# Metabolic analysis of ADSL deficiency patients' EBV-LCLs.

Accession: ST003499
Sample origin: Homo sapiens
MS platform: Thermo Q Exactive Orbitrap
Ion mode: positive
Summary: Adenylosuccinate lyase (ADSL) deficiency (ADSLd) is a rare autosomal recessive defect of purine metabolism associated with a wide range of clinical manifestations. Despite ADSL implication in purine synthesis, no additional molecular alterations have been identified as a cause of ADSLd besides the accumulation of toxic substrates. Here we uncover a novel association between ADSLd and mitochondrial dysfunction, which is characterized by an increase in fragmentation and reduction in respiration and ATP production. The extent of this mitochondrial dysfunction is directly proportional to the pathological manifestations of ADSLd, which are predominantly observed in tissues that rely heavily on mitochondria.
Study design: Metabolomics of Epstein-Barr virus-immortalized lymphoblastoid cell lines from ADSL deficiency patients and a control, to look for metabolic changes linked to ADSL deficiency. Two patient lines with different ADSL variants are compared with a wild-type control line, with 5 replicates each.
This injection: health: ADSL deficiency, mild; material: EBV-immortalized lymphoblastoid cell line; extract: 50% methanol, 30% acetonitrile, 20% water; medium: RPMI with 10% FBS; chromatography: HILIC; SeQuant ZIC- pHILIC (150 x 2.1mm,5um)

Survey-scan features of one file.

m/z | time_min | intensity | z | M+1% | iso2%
288.225 | 8.64 | 1.3e5 | - | - | -
166.086 | 8.64 | 1.3e5 | - | - | -
284.134 | 8.64 | 9.6e4 | - | - | -
114.091 | 8.66 | 1.0e6 | - | - | -
276.196 | 8.66 | 2.1e5 | - | - | -
274.910 | 8.66 | 1.6e5 | - | - | -
112.051 | 8.66 | 1.0e5 | - | - | -
141.114 | 8.68 | 1.0e6 | - | - | -
212.033 | 8.68 | 9.7e4 | - | - | -
137.984 | 8.68 | 9.3e4 | - | - | -
251.124 | 8.70 | 8.7e4 | - | - | -
185.056 | 8.72 | 3.4e5 | - | - | -
240.108 | 8.72 | 2.5e5 | - | - | -
245.063 | 8.72 | 1.1e5 | - | - | -
191.128 | 8.72 | 1.0e5 | - | - | -
180.159 | 8.72 | 1.0e5 | - | - | -
87.092 | 8.72 | 9.0e4 | - | - | -
273.134 | 8.72 | 8.6e4 | - | - | -
259.092 | 8.72 | 8.4e4 | - | - | -
140.071 | 8.72 | 8.0e4 | - | - | -
233.915 | 8.74 | 4.6e5 | - | - | -
309.204 | 8.74 | 1.5e5 | - | - | -
228.084 | 8.74 | 1.0e5 | - | - | -
115.075 | 8.74 | 9.2e4 | - | - | -
224.186 | 8.74 | 9.0e4 | - | - | -
112.039 | 8.74 | 8.9e4 | - | - | -
184.133 | 8.74 | 8.3e4 | - | - | -
133.061 | 8.74 | 7.9e4 | - | - | -
439.382 | 8.76 | 9.4e4 | - | - | -
212.081 | 8.78 | 1.4e5 | - | - | -
170.118 | 8.78 | 1.3e5 | - | - | -
296.918 | 8.78 | 1.0e5 | - | - | -
118.082 | 8.78 | 8.7e4 | - | - | -
158.154 | 8.81 | 1.0e6 | - | - | -
186.076 | 8.81 | 2.0e5 | - | - | -
263.074 | 8.81 | 1.5e5 | - | - | -
149.100 | 8.81 | 1.2e5 | - | - | -
202.922 | 8.81 | 1.1e5 | - | - | -
237.170 | 8.81 | 1.0e5 | - | - | -
190.050 | 8.81 | 9.8e4 | - | - | -
235.913 | 8.83 | 3.7e5 | - | - | -
170.081 | 8.83 | 1.4e5 | - | - | -
182.118 | 8.83 | 1.1e5 | - | - | -
130.086 | 8.85 | 3.4e5 | - | - | -
186.124 | 8.85 | 1.6e5 | - | - | -
162.076 | 8.85 | 8.1e4 | - | - | -
98.984 | 8.91 | 2.6e5 | - | - | -
127.050 | 8.91 | 2.3e5 | - | - | -
187.108 | 8.91 | 1.6e5 | - | - | -
159.157 | 8.91 | 1.2e5 | - | - | -
154.044 | 8.91 | 1.0e5 | - | - | -
196.097 | 8.91 | 1.0e5 | - | - | -
186.222 | 8.91 | 7.9e4 | - | - | -
246.134 | 8.93 | 1.3e5 | - | - | -
172.133 | 8.93 | 8.3e4 | - | - | -
74.060 | 8.95 | 2.9e5 | - | - | -
167.082 | 8.95 | 1.5e5 | - | - | -
269.994 | 8.95 | 1.4e5 | - | - | -
226.069 | 8.95 | 1.3e5 | - | - | -
262.129 | 8.95 | 1.1e5 | - | - | -
163.054 | 8.95 | 8.6e4 | - | - | -
328.160 | 8.95 | 7.9e4 | - | - | -
375.117 | 8.97 | 1.5e5 | - | - | -
159.996 | 8.97 | 1.3e5 | - | - | -
342.202 | 8.97 | 9.4e4 | - | - | -
204.022 | 9.00 | 1.1e5 | - | - | -
262.144 | 9.00 | 8.9e4 | - | - | -
164.029 | 9.02 | 4.4e5 | - | - | -
275.104 | 9.02 | 4.0e5 | - | - | -
161.092 | 9.02 | 1.7e5 | - | - | -
152.071 | 9.02 | 1.5e5 | - | - | -
305.069 | 9.02 | 1.2e5 | - | - | -
225.123 | 9.02 | 1.1e5 | - | - | -
158.118 | 9.02 | 9.3e4 | - | - | -
179.107 | 9.02 | 7.9e4 | - | - | -
385.129 | 9.04 | 7.2e5 | 1 | 18 | -
111.067 | 9.04 | 3.7e5 | - | - | -
258.110 | 9.04 | 2.7e5 | - | - | -
231.134 | 9.04 | 1.3e5 | - | - | -
168.077 | 9.04 | 1.0e5 | - | - | -
483.408 | 9.04 | 9.0e4 | - | - | -
275.950 | 9.04 | 8.8e4 | - | - | -
174.992 | 9.04 | 8.7e4 | - | - | -
221.138 | 9.04 | 8.4e4 | - | - | -
98.984 | 9.06 | 2.9e5 | - | - | -
311.026 | 9.06 | 2.3e5 | - | - | -
447.160 | 9.06 | 1.1e5 | - | - | -
252.049 | 9.06 | 1.0e5 | - | - | -
197.117 | 9.06 | 9.6e4 | - | - | -
171.104 | 9.06 | 8.8e4 | - | - | -
74.060 | 9.08 | 5.0e5 | - | - | -
446.168 | 9.08 | 2.3e5 | - | - | -
212.112 | 9.08 | 1.1e5 | - | - | -
212.067 | 9.08 | 8.8e4 | - | - | -
458.022 | 9.08 | 8.3e4 | - | - | -
128.082 | 9.08 | 7.9e4 | - | - | -
158.081 | 9.10 | 2.1e5 | - | - | -
212.126 | 9.10 | 2.1e5 | - | - | -
231.098 | 9.10 | 1.9e5 | - | - | -
274.092 | 9.10 | 1.7e5 | - | - | -
